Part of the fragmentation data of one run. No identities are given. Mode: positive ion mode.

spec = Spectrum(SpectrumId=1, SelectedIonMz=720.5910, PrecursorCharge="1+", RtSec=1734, peak_mz=[238.8641,352.3303,379.9908,418.9557,458.9167,464.2916,478.9487,482.2979,510.2905,535.6667,536.7037,566.7030,578.2236,579.4233,605.2858,620.1342,637.6667,659.6975,666.3334,677.2067,701.5319,702.2718,703.4836], intensity=[7,13,17,8,3,19,8,100,6,3,6,17,87,97,9,8,4,10,5,7,44,85,47])

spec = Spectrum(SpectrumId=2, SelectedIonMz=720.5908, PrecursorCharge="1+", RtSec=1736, peak_mz=[290.8697,423.3714,464.1427,478.2500,482.2752,510.7500,536.1965,578.3403,579.2699,603.5380,701.4561,702.5209,710.0000], intensity=[11,12,25,3,74,5,17,10,26,11,100,81,5])

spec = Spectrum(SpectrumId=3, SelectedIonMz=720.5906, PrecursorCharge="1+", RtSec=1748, peak_mz=[283.0833,311.8876,391.2500,406.4565,478.1667,482.2805,510.6198,553.3703,579.1667,584.8334,589.0000,659.6248,684.6667,701.3707,702.6168], intensity=[8,17,5,16,7,85,16,16,5,7,7,15,5,20,100])

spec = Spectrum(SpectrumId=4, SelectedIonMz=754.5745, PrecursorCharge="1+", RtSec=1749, peak_mz=[292.1522,362.1041,364.1887,365.1635,388.0404,390.1179,392.1194,393.1427,394.1392,416.0930,418.0961,613.1946,736.2183], intensity=[9,5,2,21,4,100,11,12,4,3,2,36,9])

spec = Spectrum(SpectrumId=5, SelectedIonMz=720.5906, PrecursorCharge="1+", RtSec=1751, peak_mz=[291.1988,334.2026,430.8333,437.3333,464.4607,478.2500,482.2975,510.4167,537.1661,539.0644,544.0834,579.3775,591.3334,605.3597,617.0834,620.3658,684.5000,702.3653,703.2194], intensity=[13,12,5,4,24,9,21,6,20,24,4,45,4,18,5,10,6,100,11])

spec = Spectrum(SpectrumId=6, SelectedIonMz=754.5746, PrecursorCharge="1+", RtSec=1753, peak_mz=[292.1968,362.0892,364.1691,365.1765,388.1085,390.1003,392.1529,393.1277,394.1405,416.2015,418.1185,613.1466,613.6526,736.2406], intensity=[8,4,2,21,4,100,11,11,4,3,2,36,2,10])

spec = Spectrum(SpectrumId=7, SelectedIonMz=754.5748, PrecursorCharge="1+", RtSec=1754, peak_mz=[292.1879,362.0902,364.1887,365.1717,388.1534,390.1104,392.1326,393.1635,394.1154,416.1323,613.1855,736.2380], intensity=[9,4,2,20,4,100,10,12,3,4,36,10])

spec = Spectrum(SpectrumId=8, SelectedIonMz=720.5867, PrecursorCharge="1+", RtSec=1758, peak_mz=[252.8704,314.9231,440.2500,451.9167,482.1601,534.4167,559.6667,577.9666,579.2321,602.0295,605.4199,637.7500,643.1904,701.2657,702.2776,702.9442], intensity=[5,5,2,3,29,3,3,9,37,8,21,3,8,11,100,7])

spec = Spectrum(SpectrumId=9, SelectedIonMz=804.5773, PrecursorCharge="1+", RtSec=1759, peak_mz=[266.2502,292.1861,294.1239,364.0958,387.0937,388.3091,390.0866,392.2456,413.3286,415.0676,418.2714,440.9849,444.3767,618.7115,619.2676,624.4612,641.4548,688.4485,744.7858,761.2914,786.1514,786.7272,787.5085], intensity=[2,5,4,32,6,2,83,23,7,20,16,12,2,8,100,4,3,2,3,8,20,12,2])

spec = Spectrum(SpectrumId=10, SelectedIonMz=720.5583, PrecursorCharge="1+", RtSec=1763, peak_mz=[209.2500,261.0833,305.2500,341.3333,344.9537,354.2500,357.3020,420.7500,436.0833,457.2947,469.0327,482.1984,496.3333,537.6252,559.9730,579.5022,605.2943,608.5221,621.8334,639.5000,657.4167,702.3461,703.4167], intensity=[5,5,7,7,12,5,16,7,7,12,12,17,5,13,13,78,14,17,5,4,5,100,4])

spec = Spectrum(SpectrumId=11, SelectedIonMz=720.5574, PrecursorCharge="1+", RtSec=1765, peak_mz=[342.1091,352.3097,380.3333,387.3780,391.1128,411.9167,421.9167,438.0000,464.3720,482.2021,508.1667,514.3333,559.7935,576.5834,579.3321,589.9616,602.1897,604.7001,605.4503,674.7500,683.3007,701.0834,702.3074,702.8334], intensity=[10,10,3,9,9,3,3,4,8,14,3,5,7,3,62,8,10,10,47,3,9,4,100,4])

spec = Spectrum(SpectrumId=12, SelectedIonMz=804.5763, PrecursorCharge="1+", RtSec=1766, peak_mz=[266.2946,294.2426,320.2693,364.2190,387.1658,389.7003,390.2550,392.1010,415.1395,417.2166,418.0130,436.0330,441.3233,444.0432,446.4677,528.3667,589.2073,605.1052,619.2283,625.6544,642.6335,745.2906,761.2333,775.4423,777.8040,786.3460,794.8010], intensity=[3,4,9,18,3,15,69,17,22,2,25,4,20,3,7,3,3,8,100,3,2,7,5,3,7,29,3])

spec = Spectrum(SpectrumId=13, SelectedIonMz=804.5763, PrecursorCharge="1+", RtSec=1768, peak_mz=[265.7994,284.8333,339.1104,364.1638,387.1255,390.1335,392.2513,412.8733,415.3255,418.2510,441.1667,446.3333,467.3683,486.6667,603.6241,605.4498,619.3420,622.4726,624.3182,684.5834,730.2978,746.0798,761.2567,770.2500,786.5137,787.6167], intensity=[7,3,14,30,5,100,37,7,15,22,4,4,8,6,8,7,92,8,18,5,8,18,25,3,33,9])

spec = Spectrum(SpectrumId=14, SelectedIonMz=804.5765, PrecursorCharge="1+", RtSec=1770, peak_mz=[291.9534,320.2908,364.3464,387.0714,389.0586,390.1698,392.2181,408.9504,413.1255,415.1133,418.2628,436.3871,441.4631,493.0762,532.2848,566.2769,589.4599,605.3640,619.2380,624.4341,640.4435,642.2145,643.5316,678.6380,706.2202,745.1600,761.2181,786.5060], intensity=[2,4,5,3,6,70,19,3,5,9,12,2,6,2,3,3,3,3,100,7,4,6,2,2,3,3,9,11])

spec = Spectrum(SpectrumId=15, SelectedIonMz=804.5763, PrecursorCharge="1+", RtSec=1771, peak_mz=[292.2500,294.2437,348.1995,364.2430,386.9167,388.3630,390.0408,392.1771,415.4061,418.0112,444.2113,446.2869,515.8804,533.4167,605.4826,619.3739,621.2500,624.4103,632.1667,642.6800,643.4781,684.1104,684.6186,743.2500,760.2878,761.5573,774.7802,786.3951], intensity=[2,10,7,8,4,7,65,31,9,32,11,11,4,2,11,100,4,10,2,10,5,5,5,3,4,29,6,61])

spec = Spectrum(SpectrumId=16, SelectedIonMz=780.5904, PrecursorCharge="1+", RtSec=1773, peak_mz=[262.2765,295.2916,389.3862,390.1085,393.2428,444.9620,594.2066,600.0011,600.5419,602.2085,618.2210,639.1797,650.7095,665.2214,682.3785,721.4538,737.3434,762.4967], intensity=[4,3,6,20,5,3,3,15,4,4,3,100,5,3,3,4,12,5])

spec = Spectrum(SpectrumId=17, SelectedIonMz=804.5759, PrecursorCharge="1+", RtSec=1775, peak_mz=[292.1245,294.2536,320.3274,338.0000,361.4167,363.9445,390.2245,392.1919,415.1523,418.2993,443.9533,480.1667,607.6568,619.2911,624.2641,625.5834,642.3334,643.4484,684.1667,690.8334,692.2206,705.1992,706.5834,730.0000,760.9543,782.2105,786.2886,787.6245], intensity=[5,15,11,3,4,7,45,14,12,20,8,2,12,100,14,2,2,9,2,2,7,6,3,3,20,6,39,7])

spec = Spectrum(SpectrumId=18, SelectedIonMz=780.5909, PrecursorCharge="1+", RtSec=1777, peak_mz=[262.2118,274.2121,308.9431,337.1258,388.2354,390.2161,391.7946,467.9517,509.7931,600.2452,602.6744,618.1187,623.4556,624.9651,639.1790,639.7794,721.1834,736.9839,737.5283,762.0118], intensity=[5,3,5,3,11,31,3,6,3,23,7,8,3,5,100,4,17,37,5,9])

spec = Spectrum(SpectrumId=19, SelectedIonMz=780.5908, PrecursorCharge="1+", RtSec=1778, peak_mz=[262.2855,292.1667,333.3333,389.2500,390.4239,393.0544,393.9530,442.3333,599.8391,600.3967,602.4537,618.3558,638.8832,639.4567,682.4572,690.0834,691.1667,762.4872], intensity=[27,4,5,4,15,12,8,5,22,86,16,44,98,100,9,7,4,46])

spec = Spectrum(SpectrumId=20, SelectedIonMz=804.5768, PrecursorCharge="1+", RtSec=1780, peak_mz=[364.1203,387.3807,390.1132,392.0992,413.0591,415.2091,418.2452,441.1156,444.0013,446.1541,605.3583,619.2419,662.4252,786.3351], intensity=[5,3,22,42,10,6,5,3,3,5,5,100,3,15])

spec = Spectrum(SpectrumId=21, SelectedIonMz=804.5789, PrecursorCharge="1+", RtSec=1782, peak_mz=[294.2029,364.0612,390.0496,391.7461,392.2541,413.0782,415.2480,418.1907,441.3473,446.0666,605.3239,618.7509,619.3135,663.1336,786.2780], intensity=[13,4,23,7,73,17,6,6,3,9,8,4,100,3,14])

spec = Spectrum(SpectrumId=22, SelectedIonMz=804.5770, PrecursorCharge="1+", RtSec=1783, peak_mz=[294.2765,364.1878,390.1362,392.0990,413.0964,415.1663,418.2956,441.1685,446.2495,605.2618,619.2643,785.9080,786.4348], intensity=[13,3,16,100,25,4,4,2,7,2,91,6,9])

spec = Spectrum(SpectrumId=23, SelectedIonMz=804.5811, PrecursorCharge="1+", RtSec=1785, peak_mz=[294.1151,320.2097,390.1421,392.1306,413.2348,415.3467,417.9911,440.8571,446.1463,619.2114,619.7851,642.4848,663.1311,786.2537], intensity=[17,2,10,100,22,2,2,3,4,62,4,3,4,17])

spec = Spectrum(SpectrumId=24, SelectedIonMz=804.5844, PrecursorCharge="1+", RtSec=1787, peak_mz=[294.2108,390.1553,392.1243,413.0755,418.1237,619.2606,786.1588], intensity=[14,5,100,23,3,33,14])

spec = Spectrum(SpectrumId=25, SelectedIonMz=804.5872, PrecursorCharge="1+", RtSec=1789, peak_mz=[294.1571,390.2611,392.0992,413.0807,418.2380,446.3045,619.2466,786.2484], intensity=[16,3,100,24,3,3,28,13])

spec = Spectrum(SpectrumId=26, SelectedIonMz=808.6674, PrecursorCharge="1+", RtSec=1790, peak_mz=[277.0000,345.1667,355.9593,393.3340,394.1667,395.1667,479.0833,502.2851,505.3333,508.0833,526.0000,533.5000,625.5367,667.2357,679.4167,748.4024,749.3152,762.3334,764.7058,765.2871,790.4698], intensity=[3,4,6,5,2,4,2,7,3,3,3,3,6,40,3,21,100,3,7,52,9])

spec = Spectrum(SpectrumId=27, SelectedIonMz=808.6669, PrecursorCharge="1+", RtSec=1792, peak_mz=[341.3001,345.7043,408.8333,456.6667,464.5470,492.2045,507.2150,508.4507,533.2065,540.3785,604.6667,625.0911,652.4705,665.5385,666.8127,667.4542,695.8690,726.8048,748.7265,749.3349,762.1667,765.0278,765.7007,772.1301,790.4871,799.5484], intensity=[5,4,2,2,4,5,7,7,5,5,2,9,4,6,7,26,5,5,43,100,2,22,16,5,12,4])

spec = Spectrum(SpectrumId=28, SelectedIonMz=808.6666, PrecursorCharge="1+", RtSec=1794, peak_mz=[296.3333,338.4167,393.1667,414.4167,421.9167,526.4167,532.2852,533.3333,542.5000,604.2137,624.8752,665.4593,666.1718,667.1736,684.9724,693.7830,748.4705,749.1990,765.2161,790.4485], intensity=[3,3,2,4,3,4,8,2,5,6,4,34,22,15,8,11,7,100,49,21])

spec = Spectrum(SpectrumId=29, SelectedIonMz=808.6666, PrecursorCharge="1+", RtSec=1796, peak_mz=[394.0900,406.2500,416.2500,417.0428,422.2075,504.2624,505.2110,506.2479,524.6702,528.1667,532.5006,533.5833,625.5146,652.8334,665.4057,665.9867,666.5000,667.3013,667.8334,693.5000,748.7900,749.4058,765.1252,768.1124,788.0000], intensity=[11,5,4,5,7,6,9,18,14,2,11,3,21,4,18,14,3,13,4,3,8,100,44,7,3])

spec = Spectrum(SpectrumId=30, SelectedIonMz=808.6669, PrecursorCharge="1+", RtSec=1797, peak_mz=[336.2832,369.4488,400.8333,445.0000,446.9598,504.4986,505.1959,506.3404,507.0315,507.6667,518.6186,533.2500,607.3334,625.3334,644.9711,652.3015,652.8382,661.0290,665.8839,666.7087,667.5996,679.9514,705.2765,749.2452,768.2876,777.8036], intensity=[11,11,4,5,9,12,25,21,14,5,9,7,4,3,12,16,36,16,38,70,9,28,11,100,10,13])

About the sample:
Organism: Homo sapiens
Preparation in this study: Lipid extraction from cultured fibroblasts; lipidomics by LC-MS.
Material: fibroblast cells
Treatment: human cytomegalovirus infection
Data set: MetaboLights MTBLS652 - GNPS Infection-Induced Peroxisome Biogenesis Is a Metabolic Strategy for Herpesvirus Replication
Keywords: GNPS Metabolomics MetaboLights
